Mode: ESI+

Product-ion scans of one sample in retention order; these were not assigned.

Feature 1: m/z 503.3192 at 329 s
Very strong: 350.3181, 503.3194
Strong: 225.0968
Medium: 501.3259, 199.1692, 160.0760, 192.1312, 282.2827, 491.4882, 351.3178

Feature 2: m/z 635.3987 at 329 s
Very strong: 635.3981
Medium: 633.4359, 147.1024, 89.0610, 210.1184, 615.4081, 633.3911, 445.2974, 161.0938, 545.3170

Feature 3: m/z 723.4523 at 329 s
Very strong: 723.4533
Medium: 133.0872, 721.4027, 721.9475, 720.3411, 721.4672
Weak: 177.1108, 721.7214, 89.0580, 551.3058

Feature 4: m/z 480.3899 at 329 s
Very strong: 480.3897, 350.3153
Strong: 478.4111
Medium: 199.1684, 200.1011, 351.3271, 281.2955, 478.2939, 147.1157, 240.2686

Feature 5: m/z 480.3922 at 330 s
Very strong: 480.3890, 350.3173
Strong: 478.4082, 199.1696, 351.3174
Medium: 281.2930, 200.1017, 232.1307, 240.2693, 99.0408

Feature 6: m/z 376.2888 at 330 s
Very strong: 212.2004, 240.2288
Strong: 184.1682, 376.2878, 102.0888, 241.2385
Medium: 374.2782, 374.3419, 256.0914, 119.0855

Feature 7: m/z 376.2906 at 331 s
Very strong: 240.2305, 212.1973
Strong: 102.0921
Medium: 213.2050, 184.1684, 123.1213, 155.1154, 241.2348, 344.2048, 166.0993

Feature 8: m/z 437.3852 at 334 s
Very strong: 437.3845
Strong: 157.0938
Medium: 320.2954, 435.3181, 435.3723
Weak: 139.0840, 158.1012, 393.3689, 94.0611, 143.0989

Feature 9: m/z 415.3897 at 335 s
Very strong: 296.2947, 415.3894
Strong: 297.2989
Medium: 395.3251, 379.3335, 131.0793
Weak: 413.3338, 282.2798, 396.3327, 310.3075

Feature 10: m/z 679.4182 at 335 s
Very strong: 679.4166
Medium: 491.3095, 676.3876, 677.3559, 99.0792, 87.0444, 571.3764, 115.0737, 676.4487, 160.1050

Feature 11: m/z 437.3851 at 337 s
Very strong: 437.3863
Strong: 157.0948
Medium: 325.3262, 435.3658
Weak: 139.0860, 158.1018, 400.2993, 435.3186, 326.3256, 275.1722

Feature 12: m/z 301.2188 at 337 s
Very strong: 282.2806
Strong: 301.2175
Medium: 252.2664, 132.0520, 284.2922, 163.0882, 169.1212, 256.2133, 283.2794, 123.1179

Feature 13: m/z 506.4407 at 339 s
Very strong: 506.4411
Medium: 429.3181, 220.1552, 504.4215, 282.1887, 430.3162
Weak: 356.3450, 238.1224, 503.7837, 117.0697

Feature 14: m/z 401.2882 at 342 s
Very strong: 401.2883
Strong: 282.2802
Medium: 283.2795
Weak: 399.3079, 214.1178, 399.3633, 284.2861, 389.1733, 383.2208, 160.0988

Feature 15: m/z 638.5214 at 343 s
Very strong: 638.5194
Medium: 308.2062
Weak: 133.0860, 561.3981, 356.3458, 345.2016, 636.8614, 176.1212, 280.1903, 635.3257

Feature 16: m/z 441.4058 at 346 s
Very strong: 322.3098, 441.4078
Strong: 323.3129
Medium: 336.3250, 282.2836
Weak: 416.1797, 248.2037, 438.7245, 120.1025, 405.3174

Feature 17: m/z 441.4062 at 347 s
Very strong: 322.3104, 441.4057
Strong: 323.3113
Medium: 439.3880
Weak: 439.2917, 83.0856, 282.2824, 407.3362, 277.0093, 231.1431

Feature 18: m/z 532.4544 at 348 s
Very strong: 532.4584
Medium: 282.2806, 89.0645, 133.0834, 343.3250, 530.4482, 220.1563, 417.2356, 277.2151, 471.2715

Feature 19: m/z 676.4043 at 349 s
Very strong: 676.3987
Strong: 673.9248, 674.4245
Medium: 133.0863, 673.3810, 89.0583, 199.1249, 277.2166
Weak: 177.1125, 121.0634

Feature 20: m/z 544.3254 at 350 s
Very strong: 544.3223
Medium: 541.3140, 541.8187, 133.0848, 177.1115, 542.3441, 89.0596
Weak: 533.3370, 199.1242, 233.1907

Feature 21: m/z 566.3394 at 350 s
Very strong: 566.3354
Medium: 563.8516, 563.3287, 564.3564, 133.0845, 177.1111, 89.0596
Weak: 155.0976, 221.1398, 233.1889

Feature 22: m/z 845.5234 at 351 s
Very strong: 845.5236
Weak: 841.5687, 842.5718, 171.0615, 773.4241, 331.1711

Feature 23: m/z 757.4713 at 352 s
Very strong: 757.4711
Weak: 754.5203, 753.5134

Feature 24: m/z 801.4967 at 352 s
Very strong: 801.4971
Weak: 797.5494, 798.5453, 271.1505, 171.0627, 799.5573, 797.6108, 215.0870, 375.1929, 287.1478

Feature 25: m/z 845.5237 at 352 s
Very strong: 845.5233
Weak: 841.5640, 842.5721, 419.2256, 611.3258, 773.4253, 233.1898, 595.3311, 89.0576, 243.1189

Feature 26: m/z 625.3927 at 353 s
Very strong: 622.0294
Strong: 625.3924, 623.0322
Medium: 540.0043
Weak: 477.9912, 558.0159, 393.9676, 331.9542, 475.9909, 267.9394

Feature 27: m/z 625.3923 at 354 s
Very strong: 622.0293
Strong: 623.0316
Medium: 625.3907, 540.0063
Weak: 558.0172, 477.9915, 393.9702, 455.9850, 331.9527, 245.9363

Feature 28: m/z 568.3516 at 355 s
Very strong: 568.3519
Strong: 307.2635
Medium: 566.3396, 565.8455, 133.0860, 565.3369, 566.8372, 177.1122, 565.3000, 308.2644

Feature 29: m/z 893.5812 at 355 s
Very strong: 893.5789
Weak: 889.6162, 889.5438, 890.5532, 307.2629, 890.6299, 595.3200, 779.4769, 308.2624, 780.4895

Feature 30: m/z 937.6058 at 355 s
Very strong: 937.6057
Weak: 308.2679, 307.2596, 823.5051, 933.6583, 325.3210, 640.3502, 933.5673, 824.5099, 934.6123
